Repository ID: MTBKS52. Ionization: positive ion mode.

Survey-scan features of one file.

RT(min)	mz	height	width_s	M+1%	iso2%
3.89	599.616	1.9e1	4	-	-
3.89	338.055	1.4e1	5	-	-
3.90	1184.245	2.5e1	4	-	-
3.91	341.137	3.7e1	3	-	-
3.91	1130.300	3.3e1	3	-	-
3.91	618.067	3.3e1	2	-	-
3.92	215.074	3.2e1	2	-	-
3.92	593.116	1.7e1	3	-	-
3.92	411.200	3.4e1	3	-	-
3.93	209.153	4.3e1	4	-	-
3.95	1243.288	6.9e1	3	-	-
3.95	1276.240	5.9e1	3	73	-
3.95	627.160	5.0e1	6	-	-
3.95	659.135	2.2e1	3	-	-
3.96	667.080	5.0e1	3	-	-
3.96	333.039	2.7e1	3	-	-
3.96	754.065	2.6e1	3	-	-
3.97	1000.125	2.5e1	2	-	-
3.97	642.292	1.4e1	3	-	-
3.98	640.271	4.5e1	4	-	-
3.98	141.962	2.7e1	5	-	-
3.99	175.152	3.9e1	3	-	-
3.99	111.987	1.3e1	9	-	-
4.00	591.202	1.6e1	4	-	-
4.03	726.010	5.3e1	3	-	-
4.04	727.013	4.6e1	3	-	-
4.04	263.140	2.5e1	3	-	-
4.05	435.976	5.5e1	4	-	-
4.05	353.047	4.5e1	6	-	-
4.05	432.003	3.8e1	6	-	-
4.05	437.229	3.3e1	3	-	-
4.07	452.226	5.8e1	3	-	-
4.07	416.233	2.5e1	4	-	-
4.08	1151.282	4.4e1	3	-	-
4.08	603.099	2.1e1	3	-	-
4.08	331.078	1.9e1	3	-	-
4.11	1069.105	6.2e1	3	-	-
4.11	304.166	4.1e1	3	-	-
4.12	436.009	4.1e1	2	-	-
4.12	293.065	3.7e1	3	-	-
4.12	732.040	3.4e1	3	-	-
4.12	338.063	2.4e1	3	-	-
4.12	186.959	2.0e1	6	-	-
4.13	322.175	4.8e1	3	-	-
4.13	612.157	3.7e1	6	-	-
4.13	151.039	4.6e1	4	-	-
4.13	840.086	4.2e1	2	-	-
4.13	481.095	2.9e1	3	-	-
4.14	465.096	3.7e1	4	-	-
4.14	169.979	1.4e1	3	-	-
4.15	130.970	4.1e1	4	-	-
4.15	447.094	3.7e1	3	-	-
4.15	581.150	2.1e1	5	-	-
4.15	169.050	1.8e1	3	-	-
4.16	642.279	3.9e1	2	-	-
4.18	619.073	5.7e1	4	-	-
4.18	592.107	5.3e1	2	-	-
4.18	610.253	1.9e1	2	-	-
4.19	330.545	3.4e1	4	-	-
4.19	591.604	3.2e1	4	-	-
4.19	1153.280	2.7e1	3	-	-
4.19	659.104	1.9e1	5	-	-
4.19	901.156	1.5e1	4	-	-
4.20	644.285	2.2e1	2	-	-
4.21	159.103	3.3e1	3	-	-
4.24	128.952	4.2e1	15	-	-
4.24	757.211	4.7e1	7	-	-
4.24	655.191	2.6e1	3	-	-
4.24	177.057	2.3e1	4	-	-
4.26	111.981	1.7e1	5	-	-
4.27	481.137	2.7e1	3	-	-
4.30	449.103	5.3e1	4	-	-
4.30	738.073	2.5e1	4	-	-
4.30	1807.467	1.3e1	3	-	-
4.30	633.118	5.1e1	5	-	-
4.30	636.244	5.0e1	4	-	-
4.30	1060.513	3.9e1	3	-	-
4.30	646.087	2.1e1	4	-	-
4.30	1240.234	1.8e1	3	-	-
4.31	1190.324	5.3e1	2	33	-
4.31	1241.273	1.7e1	4	-	-
4.32	619.134	3.5e1	4	-	-
4.32	614.137	2.1e1	4	-	-
4.33	946.151	2.0e1	3	-	-
4.33	158.001	1.8e1	7	-	-
4.34	611.152	2.5e1	6	-	-
4.35	493.060	1.4e1	3	-	-
4.35	611.162	2.8e1	5	-	-
4.35	359.227	1.6e1	2	-	-
4.37	186.957	2.7e1	4	-	-
4.37	401.151	1.6e1	5	-	-
4.38	609.291	2.1e1	4	-	-
4.40	355.105	2.0e1	3	-	-
4.40	112.017	1.6e1	4	-	-
4.40	518.206	1.4e1	3	-	-
4.41	810.107	6.5e1	3	-	-
4.41	197.081	6.3e1	3	-	-
4.41	105.035	5.6e1	3	-	-
4.41	1513.397	4.1e1	3	-	-
4.41	147.045	2.3e1	4	-	-
4.41	472.023	1.5e1	3	-	-
4.41	756.184	6.3e1	4	-	-
4.41	811.127	5.5e1	4	-	-
4.41	755.181	4.2e1	3	-	-
4.41	337.058	3.4e1	5	-	-
4.41	542.204	2.6e1	3	-	-
4.43	559.050	2.7e1	4	-	-
4.43	1433.354	1.9e1	3	-	-
4.44	1249.320	5.5e1	3	78	-
4.44	624.687	4.6e1	4	-	-
4.44	373.242	3.3e1	3	-	-
4.44	678.580	1.5e1	5	-	-
4.44	720.107	1.3e1	4	-	-
4.45	819.187	4.7e1	4	46	-
4.45	801.179	3.4e1	4	-	-
4.45	1874.499	2.8e1	3	-	-
4.45	340.045	2.8e1	4	-	-
4.45	644.149	1.7e1	4	-	-
4.46	320.075	3.2e1	4	-	-
4.48	339.072	1.5e1	5	-	-
4.49	249.114	3.7e1	3	-	-
4.49	737.411	2.1e1	5	-	-
4.50	736.737	3.6e1	5	-	-
4.50	475.240	2.7e1	2	-	-
4.51	155.034	1.8e1	4	-	-
4.51	193.084	1.7e1	3	-	-
4.51	248.974	1.6e1	5	-	-
4.52	611.160	4.4e1	5	-	-
4.52	374.232	5.9e1	2	-	-
4.52	801.208	5.1e1	3	54	-
4.52	514.901	2.4e1	3	-	-
4.55	332.218	5.4e1	4	-	-
4.55	201.119	1.6e1	5	-	-
4.55	507.115	1.5e1	3	-	-
4.57	211.098	1.7e1	5	-	-
4.57	117.938	1.5e1	5	-	-
4.57	455.088	3.7e1	4	-	-
4.57	309.056	3.3e1	3	-	-
4.57	319.082	2.5e1	3	-	-
4.58	423.125	2.9e1	3	-	-
4.58	455.101	2.9e1	4	-	-
4.59	147.045	2.1e1	4	-	-
4.60	609.181	6.5e1	5	-	-
4.60	758.204	4.7e1	3	-	-
4.60	186.961	3.0e1	18	-	-
4.60	759.195	2.0e1	4	-	-
4.62	113.964	5.5e1	12	-	-
4.62	316.221	2.8e1	3	-	-
4.62	348.164	2.7e1	3	-	-
4.62	462.266	1.9e1	3	-	-
4.63	370.241	3.8e1	5	-	-
4.63	163.133	2.2e1	3	-	-
4.63	482.244	1.6e1	4	-	-
4.64	128.950	3.5e1	5	-	-
4.65	233.083	3.9e1	3	-	-
4.65	481.233	3.1e1	4	-	-
4.65	607.175	2.5e1	4	-	-
4.65	597.180	1.9e1	5	-	-
4.65	554.226	1.7e1	4	-	-
4.66	521.189	4.9e1	4	-	-
4.66	611.155	2.1e1	5	-	-
4.67	137.060	4.6e1	3	-	-
4.67	369.119	2.3e1	3	-	-
4.67	553.229	2.0e1	4	-	-
4.67	526.087	1.5e1	2	-	-
4.68	468.237	6.2e1	3	-	-
4.68	340.082	4.3e1	4	-	-
4.68	609.183	6.7e1	4	-	-
4.68	171.991	1.4e1	3	-	-
4.70	113.965	5.6e1	12	-	-
4.71	545.197	4.8e1	3	-	-
4.71	209.081	1.5e1	10	-	-
4.72	165.056	4.1e1	3	-	-
4.72	313.144	3.2e1	3	-	-
4.73	186.955	2.9e1	12	-	-
4.73	565.152	1.6e1	6	-	-
4.74	557.160	4.5e1	2	-	-
4.74	735.890	2.6e1	5	-	-
4.74	754.244	1.8e1	2	-	-
4.75	169.976	1.5e1	5	-	-
4.76	655.190	6.4e1	4	-	-
4.76	186.960	3.4e1	7	-	-
4.77	655.181	6.4e1	5	-	-
4.77	112.016	1.9e1	18	-	-
4.77	907.246	1.8e1	3	-	-
4.79	399.140	1.8e1	3	-	-
4.79	480.122	1.4e1	3	-	-
4.81	498.258	3.3e1	3	-	-
4.83	707.219	1.7e1	2	-	-
4.84	577.155	6.0e1	7	-	-
4.85	463.124	3.5e1	2	-	-
4.85	758.353	3.0e1	3	-	-
4.85	428.064	3.6e1	3	-	-
4.85	679.095	3.2e1	5	-	-
4.85	856.148	3.1e1	2	-	-
4.85	857.141	2.9e1	3	-	-
4.85	840.155	1.8e1	2	-	-
4.85	429.069	1.7e1	3	-	-
4.86	709.215	1.9e1	3	-	-
4.87	1571.425	5.6e1	2	84	52
